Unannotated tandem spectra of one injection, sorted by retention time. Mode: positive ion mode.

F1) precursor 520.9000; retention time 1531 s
strong (>30%): 299.0614 227.2004
medium (5-30%): 359.0280 345.9758 344.9761 301.0591 300.0619 184.0734 169.0260 167.0554 149.0448 133.0860 125.0000 117.0913
weak (<5%): 459.2466 346.9752 239.0939 177.1123

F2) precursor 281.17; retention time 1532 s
strong (>30%): 179.0001 160.9895 149.0233
medium (5-30%): 180.0026 150.0267 136.9532 118.9428
weak (<5%): 230.8680 197.0107 161.9924 109.1016 97.1016 95.0860 90.9482 89.0602 83.0862 81.0705 69.0706

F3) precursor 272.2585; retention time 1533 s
strong (>30%): 254.2475 109.1015 97.1017 95.0860 85.1018 83.0861 81.0705 71.0863 69.0706 57.0707
medium (5-30%): 135.1168 123.1170 121.1014 111.1171 107.0859 103.0758 93.0704 55.0551

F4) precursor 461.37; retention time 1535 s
strong (>30%): 442.3524 236.1490
medium (5-30%): 461.3662 443.3557 360.0284 359.0280 237.1525 169.0259 167.0554 144.1019 133.0860 125.0000
weak (<5%): 444.3580 299.0610 225.0427 223.0634 157.0836 149.0448

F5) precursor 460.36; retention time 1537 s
strong (>30%): 460.3629 442.3525 359.0281 236.1491 125.0000
medium (5-30%): 443.3557 237.1525 169.0260 167.0553 144.1019 133.0860
weak (<5%): 444.3599 225.0428 213.0518 177.1121 149.0448 135.0806 98.9846

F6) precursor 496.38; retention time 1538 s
strong (>30%): 227.2005 184.0734 104.1075
medium (5-30%): 228.2039 199.1692 185.0769
weak (<5%): 479.3335 478.3295 313.2735 125.0001 105.1107 103.0758

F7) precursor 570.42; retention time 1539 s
strong (>30%): 227.2005 199.1693
medium (5-30%): 228.2039 200.1726 133.0860
weak (<5%): 489.3411

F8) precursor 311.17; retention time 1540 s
strong (>30%): 149.0596 116.0531
medium (5-30%): 309.2033 150.0629 150.0267 149.0235 91.0547 88.0221
weak (<5%): 308.8998 239.0954 151.0279 148.0249 119.0495 117.0563 109.1014 83.0860 71.0862

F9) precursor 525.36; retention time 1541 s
strong (>30%): 227.2004 199.1692
medium (5-30%): 228.2038 200.1727
weak (<5%): 445.3135 425.8271 407.8165 133.0860 113.0600

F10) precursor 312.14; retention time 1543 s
strong (>30%): 149.0597 116.0531
medium (5-30%): 310.2068 150.0630 148.0248 91.0547 88.0221
weak (<5%): 149.0235 121.0648 118.0488 117.0570 95.0860 83.0862 81.0705 71.0862

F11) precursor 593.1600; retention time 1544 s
strong (>30%): 591.3713 355.0695 309.2032 299.0614 285.0094 125.0000
medium (5-30%): 418.9956 356.0705 300.0621 288.2892 286.0096 268.9777 255.2316 239.0948 169.0260 167.0557 157.0860 133.0860

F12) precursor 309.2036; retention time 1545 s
strong (>30%): 149.0234
medium (5-30%): 177.0546 150.0267 149.0595 71.0863
weak (<5%): 57.0708

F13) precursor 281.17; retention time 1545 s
strong (>30%): 179.0001 160.9895 149.0233
medium (5-30%): 180.0027 150.0267 136.9532 118.9429 95.0861
weak (<5%): 197.0108 161.9918 109.1016 97.1017 90.9482 89.0603 83.0861 81.0705 71.0863 69.0706

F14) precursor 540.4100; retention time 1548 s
strong (>30%): 227.2005 199.1693
medium (5-30%): 228.2038
weak (<5%): 133.0860

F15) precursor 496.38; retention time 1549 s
strong (>30%): 227.2005 199.1693 184.0734 104.1075
medium (5-30%): 478.3293 228.2039 185.0770
weak (<5%): 313.2731 133.0859 125.0000 105.1108 103.0759

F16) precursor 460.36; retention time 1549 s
strong (>30%): 460.3628 442.3525 359.0280 236.1491 125.0000
medium (5-30%): 443.3557 237.1524 169.0260 167.0554 144.1020 133.0860
weak (<5%): 319.1148 231.0632 225.0431 213.0524 149.0446 135.0804 98.9846

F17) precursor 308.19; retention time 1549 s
strong (>30%): 149.0233
medium (5-30%): 177.0546 150.0266 71.0863
weak (<5%): 178.0578

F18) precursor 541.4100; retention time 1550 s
strong (>30%): 227.2004 199.1693
medium (5-30%): 228.2038 200.1725
weak (<5%): 133.0860

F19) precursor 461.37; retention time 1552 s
strong (>30%): 442.3524 359.0282 236.1491 169.0261 133.0860 125.0000
medium (5-30%): 461.3667 443.3560 360.0283 299.0615 237.1525 225.0429 213.0524 167.0556 157.0835 149.0449 144.1020 98.9846

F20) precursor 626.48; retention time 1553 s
strong (>30%): 227.2004
medium (5-30%): 626.4836 608.4737 255.2316
weak (<5%): 609.4764 564.4477 520.4211 476.3949 432.3677 388.3419

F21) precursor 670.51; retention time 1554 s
strong (>30%): 670.5095 652.4991 227.2004
medium (5-30%): 653.5023 476.3944 470.2963 432.3681 388.3412 344.3157
weak (<5%): 654.5070 608.4747 520.4211 502.4087 458.3833 414.3585 361.0252 282.2788 255.2317

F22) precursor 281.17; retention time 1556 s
strong (>30%): 179.0001 160.9895 149.0234
medium (5-30%): 191.1066 180.0027 150.0267 136.9532 118.9428 95.0861
weak (<5%): 230.8681 197.0107 161.9918 123.1170 109.1015 97.1017 88.0222 83.0861 81.0705

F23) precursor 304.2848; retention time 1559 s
strong (>30%): 157.0860 111.0445
medium (5-30%): 304.2846 256.2632 175.0965 158.0894 129.0912 129.0549 122.0815 111.0808 101.0602 85.1018 83.0497 74.0608 71.0863 58.0660 57.0708 56.0504

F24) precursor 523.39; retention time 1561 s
strong (>30%): 227.2006
medium (5-30%): 445.3134 425.8273 228.2040 199.1694
weak (<5%): 481.8161 443.8366 426.8315 407.8172 383.2760 367.1133 301.0594 300.0621 299.0617 184.0736 169.0263 133.0861 125.0002

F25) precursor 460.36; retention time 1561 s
strong (>30%): 460.3629 442.3526 236.1492 169.0260 125.0000
medium (5-30%): 443.3557 359.0282 237.1523 213.0521 167.0555 144.1020 133.0861 98.9847
weak (<5%): 319.1153 257.0783 225.0431 177.1123 149.0448

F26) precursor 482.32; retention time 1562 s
strong (>30%): 199.1692
medium (5-30%): 401.2868 228.2039 227.2004 200.1725 184.0733 133.0860 104.1074
weak (<5%): 117.0913 113.0602

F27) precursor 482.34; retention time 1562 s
strong (>30%): 199.1693
medium (5-30%): 228.2039 227.2005 200.1726 184.0733 133.0860 104.1074
weak (<5%): 401.2872 117.0914 113.0600

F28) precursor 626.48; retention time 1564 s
strong (>30%): 227.2005
medium (5-30%): 626.4838 609.4764 608.4734 344.3159 255.2315
weak (<5%): 564.4473 476.3945 432.3683 426.2685 388.3423

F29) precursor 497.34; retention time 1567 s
strong (>30%): 227.2004 199.1692 184.0733 104.1074
medium (5-30%): 228.2038 200.1726 185.0770
weak (<5%): 478.3288 313.2736 133.0860 125.0000 105.1107 103.0758

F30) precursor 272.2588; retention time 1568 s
strong (>30%): 109.1015 97.1017 95.0860 85.1018 83.0861 81.0705 71.0863 69.0706 57.0707
medium (5-30%): 254.2477 135.1169 123.1170 121.1014 111.1171 107.0859 67.0550 62.0608 55.0551

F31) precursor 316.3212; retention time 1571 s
strong (>30%): 316.3208 106.0867
medium (5-30%): 298.3102 95.0861 88.0763 88.0222 85.1018 71.0863 57.0707
weak (<5%): 173.1328 123.1171 109.1016 97.1017 83.0862 81.0705 70.0659 69.0707 67.0550

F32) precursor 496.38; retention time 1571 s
strong (>30%): 227.2004 184.0733 104.1074
medium (5-30%): 228.2038 199.1692 185.0769
weak (<5%): 478.3294 313.2729 125.0000 105.1108 103.0758

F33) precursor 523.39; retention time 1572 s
strong (>30%): 227.2005
medium (5-30%): 445.3132 425.8269 228.2038 199.1692
weak (<5%): 481.8162 443.8369 407.8166 367.1118 301.0594 300.0617 299.0616 184.0734 133.0860 125.0001

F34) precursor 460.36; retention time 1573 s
strong (>30%): 460.3632 442.3522 236.1492 169.0260 133.0860 125.0001
medium (5-30%): 443.3560 359.0284 319.1151 237.1526 231.0628 213.0523 167.0555 144.1021 98.9847
weak (<5%): 257.0786 177.1125 149.0443

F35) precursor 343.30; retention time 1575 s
strong (>30%): 240.2321 98.9847
medium (5-30%): 300.1084 241.2354 179.1067 174.9922 151.0754 135.9886 135.0806 133.0861 133.0650 89.0603 88.0221
weak (<5%): 301.1115 250.9999 137.9843 109.1016 95.0861

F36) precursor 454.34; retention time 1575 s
strong (>30%): 199.1693
medium (5-30%): 227.2004 200.1726
weak (<5%): 313.2734 228.2037 133.0860 113.0601

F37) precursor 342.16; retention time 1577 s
strong (>30%): 240.2319
medium (5-30%): 342.1552 300.1083 241.2353 179.1066 174.9921 151.0753 135.9886 135.0805 133.0860 133.0649 98.9846 89.0603 88.0221
weak (<5%): 250.9998 95.0860

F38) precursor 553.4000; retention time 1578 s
strong (>30%): 355.0697 255.2318 227.2005
medium (5-30%): 356.0704 299.0616 286.0098 285.0095 256.2351 228.2039 225.0430 223.0637 133.0861
weak (<5%): 389.2505 359.0277 309.2035 300.0621 224.0643 117.0914

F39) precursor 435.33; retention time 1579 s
strong (>30%): 357.2606 227.2003 199.1692
medium (5-30%): 228.2038 135.0805 133.0860 120.0907 119.0874 98.9863
weak (<5%): 303.1199 291.1251 149.0233 136.0838 129.0543 103.0774

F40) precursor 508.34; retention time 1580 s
strong (>30%): 227.2004 184.0734
medium (5-30%): 255.2317
weak (<5%): 492.3447 327.2893 228.2040 185.0766 135.0805 133.0862 124.9999

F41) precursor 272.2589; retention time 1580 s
strong (>30%): 109.1016 97.1017 95.0861 85.1018 83.0861 81.0705 71.0863 69.0706 57.0707
medium (5-30%): 153.0911 135.1170 125.0963 123.1170 121.1014 111.1171 103.0758 62.0608 55.0551

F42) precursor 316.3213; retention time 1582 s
strong (>30%): 316.3206 106.0866
medium (5-30%): 109.1015 95.0860 88.0762 85.1017 83.0861 81.0704 71.0863 57.0707
weak (<5%): 298.3103 173.1318 133.1013 123.1170 97.1016 88.0221 70.0659 69.0706

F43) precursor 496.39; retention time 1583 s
strong (>30%): 227.2004 184.0733 104.1074
medium (5-30%): 478.3296 228.2038 199.1692 185.0768
weak (<5%): 313.2734 125.0000 105.1106 103.0759

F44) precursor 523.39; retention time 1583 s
strong (>30%): 227.2006
medium (5-30%): 445.3134 425.8273 228.2039
weak (<5%): 481.8160 443.8383 407.8167 367.1127 301.0591 299.0612 199.1693 184.0734 133.0861 125.0001

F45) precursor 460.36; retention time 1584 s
strong (>30%): 460.3626 442.3521 236.1490 169.0259 133.0860 125.0000
medium (5-30%): 443.3554 359.0279 319.1143 237.1522 231.0623 213.0522 177.1120 167.0556 144.1020 98.9845
weak (<5%): 257.0785 149.0447

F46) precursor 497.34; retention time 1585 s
strong (>30%): 227.2003 184.0732 104.1074
medium (5-30%): 228.2036 199.1690 185.0766
weak (<5%): 478.3281 313.2738 124.9999 105.1107 103.0758

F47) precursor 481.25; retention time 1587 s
strong (>30%): 227.2004 184.0733
medium (5-30%): 481.2556 401.2870 228.2038 199.1693 104.1074
weak (<5%): 464.3125 425.8279 407.8167 402.2903 323.0861 299.2573 223.0636 133.0861 117.0913 115.0758 113.0599

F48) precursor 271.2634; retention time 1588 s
strong (>30%): 109.1015 97.1017 95.0861 85.1018 83.0861 81.0705 71.0863 69.0706 57.0707
medium (5-30%): 153.0910 135.1169 125.0963 123.1171 121.1014 111.1171 107.0859 67.0550 62.0608

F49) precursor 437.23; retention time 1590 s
strong (>30%): 357.2607 227.2005
medium (5-30%): 437.2328 358.2641 228.2038 199.1693 133.0861 113.0600
weak (<5%): 303.1204 136.0524 98.9847 95.0861

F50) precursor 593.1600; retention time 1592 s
strong (>30%): 355.0697 309.2033 299.0615 285.0095 239.0948 125.0001
medium (5-30%): 418.9956 356.0701 344.9765 300.0618 287.0073 286.0098 268.9780 255.2318 169.0260 167.0556 157.0860 133.0860

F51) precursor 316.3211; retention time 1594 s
strong (>30%): 316.3207 106.0866
medium (5-30%): 109.1016 95.0860 88.0763 85.1018 71.0863 57.0707
weak (<5%): 298.3101 173.1326 123.1170 121.1015 97.1017 83.0861 81.0705 70.0659 69.0706 67.0550

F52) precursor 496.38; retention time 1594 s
strong (>30%): 227.2004 184.0733 104.1074
medium (5-30%): 228.2038 185.0769
weak (<5%): 478.3293 313.2732 199.1693 125.0000 105.1109 103.0758

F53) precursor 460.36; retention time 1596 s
strong (>30%): 460.3631 442.3523 359.0281 236.1491 169.0260 133.0860 125.0000
medium (5-30%): 443.3569 319.1158 237.1525 231.0626 213.0519 177.1115 167.0556 144.1019 141.1635 98.9846
weak (<5%): 149.0449

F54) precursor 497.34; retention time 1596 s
strong (>30%): 227.2004 184.0733 104.1074
medium (5-30%): 228.2038 185.0768
weak (<5%): 478.3292 313.2730 199.1694 125.0000 105.1107 103.0758

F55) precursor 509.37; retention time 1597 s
strong (>30%): 227.2004 184.0733
medium (5-30%): 255.2316 228.2039
weak (<5%): 492.3440 185.0768 133.0859 124.9999

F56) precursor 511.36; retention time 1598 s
strong (>30%): 184.0734
medium (5-30%): 492.3444 255.2317 228.2040 227.2005 185.0769 133.0860 117.0914
weak (<5%): 327.2889 256.2355 199.1689 175.1330 124.9999 115.0757

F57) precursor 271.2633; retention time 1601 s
strong (>30%): 109.1016 97.1017 95.0861 85.1018 83.0861 81.0705 71.0863 69.0706 57.0707
medium (5-30%): 149.1325 135.1169 123.1171 121.1014 111.1172 107.0859 67.0550 62.0608 55.0551

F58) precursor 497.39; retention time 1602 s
strong (>30%): 227.2005 184.0734 104.1075
medium (5-30%): 478.3284 228.2038 185.0768
weak (<5%): 313.2734 199.1690 125.0000 105.1107 103.0759

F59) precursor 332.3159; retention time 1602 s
strong (>30%): 98.9847
medium (5-30%): 332.3157 270.2790
weak (<5%): 284.2943 271.2828 225.0427 223.0637 176.9891 122.0814 109.1015 100.9889 95.0861 88.0763 85.1017 81.0706 74.0607 71.0863 57.0707

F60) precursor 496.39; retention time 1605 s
strong (>30%): 227.2004 184.0733 104.1074
medium (5-30%): 228.2038 185.0769
weak (<5%): 478.3290 313.2737 199.1687 124.9999 105.1108 103.0758

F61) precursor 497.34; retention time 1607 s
strong (>30%): 227.2005 184.0734 104.1075
medium (5-30%): 228.2039 185.0771
weak (<5%): 478.3294 313.2733 199.1694 124.9999 105.1106 103.0759

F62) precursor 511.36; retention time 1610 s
strong (>30%): 227.2005 184.0734
medium (5-30%): 255.2317 228.2040 199.1693 185.0770 133.0860 117.0913
weak (<5%): 492.3458 327.2898 256.2350 175.1334 125.0001 115.0756

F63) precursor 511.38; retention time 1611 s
strong (>30%): 184.0733
medium (5-30%): 255.2317 228.2038 227.2004 199.1692 185.0770 133.0860 117.0914
weak (<5%): 492.3434 327.2891 256.2356 175.1329 124.9998 115.0758

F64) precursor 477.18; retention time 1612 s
strong (>30%): 227.2005
medium (5-30%): 393.0861 337.0234 236.1491 133.0861
weak (<5%): 475.3821 457.3734 394.0897 338.0267 237.1529 177.0884 103.0759

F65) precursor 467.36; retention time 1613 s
strong (>30%): 255.2317 227.2005 184.0733 133.0860 104.1075
medium (5-30%): 266.9588 256.2352 253.0158 249.9923 228.2041 199.1691 177.1122 105.0339
weak (<5%): 327.2888 313.2743 165.9711 124.9998 105.1107

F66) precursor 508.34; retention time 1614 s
strong (>30%): 227.2005 184.0734
medium (5-30%): 255.2317
weak (<5%): 508.3384 492.3445 490.3293 327.2885 228.2042 185.0766 133.0861 125.0000

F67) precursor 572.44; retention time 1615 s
strong (>30%): 227.2005
medium (5-30%): 513.1910 288.2893 228.2039 133.0860
weak (<5%): 570.3127 329.0079 313.2728 283.9739 229.2061 177.1121 175.1331 157.1225 149.0233

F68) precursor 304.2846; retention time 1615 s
strong (>30%): 157.0860 111.0445
medium (5-30%): 304.2845 256.2634 175.0967 158.0893 129.0912 129.0549 122.0815 112.0478 111.0811 101.0602 85.1018 83.0498 74.0607 71.0863 57.0707
weak (<5%): 58.0660

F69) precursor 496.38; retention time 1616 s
strong (>30%): 227.2006 184.0735 104.1075
medium (5-30%): 228.2040 185.0770
weak (<5%): 494.4069 478.3307 393.0861 313.2744 199.1696 125.0000 105.1107 103.0759

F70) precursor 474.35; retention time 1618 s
strong (>30%): 456.3680 236.1490
medium (5-30%): 457.3713 237.1524 177.0883 144.1019 135.0805 133.0860 117.0913
weak (<5%): 458.3761 295.1723 277.1617 177.1120 175.1329 124.9999 115.0756 108.0862 99.0809

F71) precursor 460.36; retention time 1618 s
strong (>30%): 460.3630 442.3526 359.0283 236.1492 169.0261 133.0860 125.0000
medium (5-30%): 443.3556 319.1145 237.1525 213.0522 167.0556 144.1017 98.9845
weak (<5%): 225.0428 177.1124 149.0445 135.0804

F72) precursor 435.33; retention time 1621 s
strong (>30%): 357.2609 227.2005
medium (5-30%): 228.2039 119.0858 98.9847
weak (<5%): 329.1718 303.1202 199.1693 157.0838 135.0805 133.0861 129.0525 120.0892 103.0759

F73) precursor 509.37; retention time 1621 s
strong (>30%): 227.2005 184.0734
medium (5-30%): 255.2317 228.2038 185.0770
weak (<5%): 492.3428 490.3282 256.2361 133.0860 125.0000

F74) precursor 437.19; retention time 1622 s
strong (>30%): 227.2004
medium (5-30%): 437.1920 357.2608 228.2038 133.0859 113.0601 98.9846
weak (<5%): 358.2636 303.1201 199.1693 95.0861

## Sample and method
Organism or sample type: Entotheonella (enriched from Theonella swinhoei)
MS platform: Q Exactive
Dataset: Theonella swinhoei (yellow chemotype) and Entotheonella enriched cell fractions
